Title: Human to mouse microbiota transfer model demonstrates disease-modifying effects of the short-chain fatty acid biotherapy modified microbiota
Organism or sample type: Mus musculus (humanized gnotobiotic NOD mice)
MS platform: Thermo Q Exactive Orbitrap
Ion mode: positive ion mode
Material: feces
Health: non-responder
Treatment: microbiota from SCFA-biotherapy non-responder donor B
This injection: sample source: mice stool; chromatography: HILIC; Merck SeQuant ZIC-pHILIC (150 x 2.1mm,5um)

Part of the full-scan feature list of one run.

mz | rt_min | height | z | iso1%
175.1082 | 15.55 | 1.4e6 | - | -
572.8135 | 15.55 | 1.4e6 | - | -
362.1450 | 15.55 | 1.2e6 | - | -
417.1918 | 15.55 | 1.2e6 | - | -
321.1279 | 15.56 | 4.7e6 | - | -
248.1607 | 15.56 | 1.6e6 | - | -
263.1244 | 15.56 | 1.3e6 | - | -
224.0669 | 15.56 | 1.1e6 | - | -
280.1396 | 15.58 | 3.1e6 | - | -
219.0273 | 15.59 | 2.6e6 | - | -
406.2193 | 15.59 | 1.6e6 | - | -
333.1775 | 15.59 | 1.5e6 | - | -
338.1645 | 15.59 | 1.5e6 | - | -
234.0978 | 15.59 | 1.4e6 | - | -
318.1671 | 15.59 | 1.1e6 | - | -
111.0442 | 15.61 | 2.1e6 | - | -
310.1766 | 15.61 | 1.8e6 | - | -
87.0442 | 15.61 | 1.7e6 | - | -
254.0699 | 15.61 | 1.4e6 | - | -
421.1933 | 15.61 | 1.2e6 | - | -
272.1358 | 15.63 | 4.1e6 | 1 | 12
319.1496 | 15.63 | 2.8e6 | - | -
572.3127 | 15.63 | 1.7e6 | - | -
327.1549 | 15.63 | 1.6e6 | - | -
281.1227 | 15.63 | 1.5e6 | - | -
340.1874 | 15.63 | 1.3e6 | - | -
191.0670 | 15.63 | 1.2e6 | - | -
302.0991 | 15.63 | 1.2e6 | - | -
452.2155 | 15.63 | 1.1e6 | - | -
238.0928 | 15.64 | 4.5e6 | - | -
285.1448 | 15.64 | 1.9e6 | - | -
287.1362 | 15.64 | 1.7e6 | - | -
528.2317 | 15.64 | 1.1e6 | - | -
198.0081 | 15.64 | 1.1e6 | - | -
129.0549 | 15.66 | 4.2e6 | - | -
220.0822 | 15.66 | 2.7e6 | - | -
469.2034 | 15.66 | 1.6e6 | - | -
375.1174 | 15.66 | 1.3e6 | - | -
272.0982 | 15.66 | 1.3e6 | - | -
275.1603 | 15.67 | 5.3e6 | - | -
382.1723 | 15.67 | 2.6e6 | - | -
231.0982 | 15.67 | 2.0e6 | - | -
375.1989 | 15.67 | 1.6e6 | - | -
418.2308 | 15.67 | 1.6e6 | - | -
343.1872 | 15.67 | 1.1e6 | - | -
197.0564 | 15.69 | 5.4e6 | 1 | 12
434.2191 | 15.69 | 1.5e6 | - | -
420.1631 | 15.69 | 1.1e6 | - | -
264.1711 | 15.69 | 1.0e6 | - | -
297.0966 | 15.70 | 4.5e6 | - | -
310.1505 | 15.70 | 1.6e6 | - | -
195.0295 | 15.72 | 3.0e6 | - | -
264.6193 | 15.73 | 4.5e6 | 2 | 35
324.1295 | 15.73 | 2.3e6 | - | -
316.1871 | 15.73 | 1.6e6 | - | -
400.2082 | 15.73 | 1.3e6 | - | -
410.2142 | 15.73 | 1.0e6 | - | -
278.0875 | 15.75 | 2.2e6 | - | -
493.2076 | 15.75 | 1.4e6 | - | -
150.0765 | 15.75 | 1.3e6 | - | -
406.1466 | 15.75 | 1.2e6 | - | -
429.0957 | 15.75 | 1.2e6 | - | -
416.1784 | 15.75 | 1.2e6 | - | -
419.1775 | 15.75 | 1.1e6 | - | -
436.1854 | 15.75 | 1.1e6 | - | -
279.0484 | 15.75 | 1.0e6 | - | -
360.1768 | 15.76 | 4.6e6 | - | -
398.1329 | 15.76 | 3.8e6 | - | -
290.0875 | 15.76 | 2.1e6 | - | -
246.1091 | 15.76 | 1.6e6 | - | -
365.1060 | 15.76 | 1.6e6 | - | -
326.1451 | 15.76 | 1.5e6 | - | -
206.1030 | 15.76 | 1.2e6 | - | -
342.1665 | 15.78 | 4.0e6 | 1 | 21
445.1936 | 15.78 | 3.6e6 | - | -
408.1660 | 15.78 | 2.8e6 | 1 | 28
538.2266 | 15.78 | 1.4e6 | - | -
389.1188 | 15.81 | 1.6e6 | - | -
398.1655 | 15.81 | 1.1e6 | - | -
123.3192 | 15.81 | 1.0e6 | - | -
144.1023 | 15.82 | 1.5e6 | - | -
399.1448 | 15.84 | 3.1e6 | - | -
160.0802 | 15.84 | 1.8e6 | - | -
348.1430 | 15.84 | 1.7e6 | - | -
113.0712 | 15.84 | 1.3e6 | - | -
344.1566 | 15.84 | 1.3e6 | - | -
367.1143 | 15.85 | 2.2e6 | - | -
198.0855 | 15.87 | 2.1e6 | - | -
444.2214 | 15.87 | 2.1e6 | - | -
244.1662 | 15.87 | 1.8e6 | - | -
254.1240 | 15.87 | 1.1e6 | - | -
269.1865 | 15.88 | 2.3e6 | - | -
311.1610 | 15.90 | 5.2e6 | - | -
392.1304 | 15.90 | 1.6e6 | - | -
232.0821 | 15.90 | 1.2e6 | - | -
261.1200 | 15.90 | 1.1e6 | - | -
298.1039 | 15.92 | 3.9e6 | 1 | 16
222.6144 | 15.92 | 1.9e6 | - | -
615.3045 | 15.92 | 1.2e6 | - | -
235.0930 | 15.92 | 1.2e6 | - | -
244.1297 | 15.92 | 1.1e6 | - | -
275.1726 | 15.93 | 1.8e6 | - | -
223.0930 | 15.95 | 2.1e6 | - | -
370.1732 | 15.96 | 2.6e6 | - | -
127.0687 | 15.96 | 2.3e6 | - | -
287.1238 | 15.96 | 2.0e6 | - | -
233.1250 | 15.96 | 1.4e6 | - | -
272.1725 | 15.96 | 1.3e6 | - | -
339.1555 | 15.96 | 1.0e6 | - | -
261.0489 | 15.98 | 3.2e6 | - | -
273.1201 | 15.98 | 2.7e6 | - | -
452.1761 | 15.98 | 1.6e6 | 1 | 32
261.1564 | 15.98 | 1.5e6 | - | -
380.2036 | 15.98 | 1.3e6 | - | -
376.1467 | 15.98 | 1.1e6 | - | -
360.1494 | 15.99 | 5.4e6 | - | -
614.3018 | 15.99 | 2.5e6 | - | -
531.2357 | 15.99 | 2.0e6 | - | -
325.1490 | 15.99 | 1.1e6 | - | -
341.1229 | 16.01 | 5.6e6 | - | -
332.1569 | 16.01 | 2.9e6 | - | -
398.1925 | 16.01 | 1.1e6 | - | -
278.1869 | 16.02 | 1.5e6 | - | -
393.1868 | 16.02 | 1.4e6 | - | -
337.6649 | 16.02 | 1.0e6 | - | -
390.1991 | 16.04 | 1.5e6 | - | -
339.1070 | 16.04 | 1.3e6 | - | -
260.1359 | 16.05 | 1.4e6 | - | -
472.2085 | 16.07 | 3.7e6 | 1 | 31
486.1828 | 16.07 | 1.8e6 | - | -
286.1517 | 16.08 | 5.6e6 | 1 | 13
381.0801 | 16.08 | 5.0e6 | 1 | 16
294.1308 | 16.08 | 1.7e6 | - | -
352.2167 | 16.08 | 1.1e6 | - | -
427.2451 | 16.10 | 5.1e6 | 1 | 27
319.1619 | 16.10 | 4.3e6 | 1 | 15
233.1502 | 16.10 | 2.8e6 | - | -
271.1287 | 16.10 | 1.8e6 | - | -
307.0964 | 16.10 | 1.4e6 | - | -
437.1887 | 16.10 | 1.3e6 | - | -
247.1598 | 16.10 | 1.3e6 | - | -
285.1443 | 16.10 | 1.1e6 | - | -
288.0763 | 16.10 | 1.1e6 | - | -
248.0885 | 16.12 | 1.6e6 | 1 | 24
337.1986 | 16.12 | 1.5e6 | - | -
335.1581 | 16.12 | 1.4e6 | - | -
289.1149 | 16.13 | 3.3e6 | - | -
417.1872 | 16.13 | 3.0e6 | 1 | 31
428.1770 | 16.13 | 2.5e6 | - | -
351.1766 | 16.15 | 4.1e6 | - | -
257.1503 | 16.15 | 2.7e6 | 1 | 18
291.1546 | 16.16 | 1.8e6 | - | -
314.1840 | 16.16 | 1.5e6 | - | -
221.0775 | 16.19 | 1.3e6 | - | -
389.1337 | 16.19 | 1.2e6 | - | -
361.1596 | 16.21 | 3.6e6 | - | -
261.1448 | 16.21 | 1.6e6 | - | -
338.1839 | 16.21 | 1.2e6 | - | -
270.1455 | 16.21 | 1.1e6 | - | -
357.2025 | 16.21 | 1.1e6 | - | -
343.1617 | 16.22 | 1.6e6 | - | -
335.1626 | 16.22 | 1.1e6 | - | -
511.2927 | 16.24 | 2.5e6 | - | -
463.2046 | 16.24 | 2.5e6 | - | -
407.2292 | 16.24 | 2.1e6 | 1 | 20
260.1194 | 16.24 | 1.4e6 | - | -
289.0955 | 16.24 | 1.1e6 | - | -
98.0602 | 16.25 | 2.5e6 | - | -
239.1508 | 16.25 | 1.6e6 | - | -
304.1874 | 16.29 | 5.0e6 | 1 | 15
345.1063 | 16.29 | 1.8e6 | - | -
334.1616 | 16.30 | 5.0e6 | - | -
404.2149 | 16.30 | 3.7e6 | - | -
197.0985 | 16.30 | 2.0e6 | - | -
395.2019 | 16.30 | 1.4e6 | - | -
309.1296 | 16.32 | 2.6e6 | - | -
271.6422 | 16.32 | 1.8e6 | - | -
285.1569 | 16.35 | 1.5e6 | - | -
172.0722 | 16.35 | 1.1e6 | - | -
325.1610 | 16.36 | 1.7e6 | 1 | 27
347.0857 | 16.38 | 1.2e6 | - | -
192.1390 | 16.39 | 1.4e6 | - | -
327.1069 | 16.41 | 3.7e6 | - | -
264.0720 | 16.41 | 1.8e6 | - | -
262.1519 | 16.42 | 3.3e6 | - | -
234.1456 | 16.42 | 1.6e6 | - | -
267.1352 | 16.42 | 1.3e6 | - | -
360.1676 | 16.42 | 1.2e6 | - | -
304.1618 | 16.44 | 2.4e6 | - | -
317.1463 | 16.46 | 4.2e6 | - | -
148.0972 | 16.46 | 2.3e6 | - | -
300.0962 | 16.47 | 4.4e6 | 1 | 14
326.0497 | 16.47 | 3.4e6 | - | -
261.0489 | 16.47 | 1.5e6 | - | -
185.0564 | 16.47 | 1.4e6 | - | -
205.9857 | 16.49 | 4.4e6 | 1 | 7
361.1846 | 16.49 | 1.7e6 | - | -
234.1090 | 16.49 | 1.5e6 | - | -
329.1565 | 16.50 | 2.4e6 | - | -
296.1347 | 16.50 | 1.3e6 | - | -
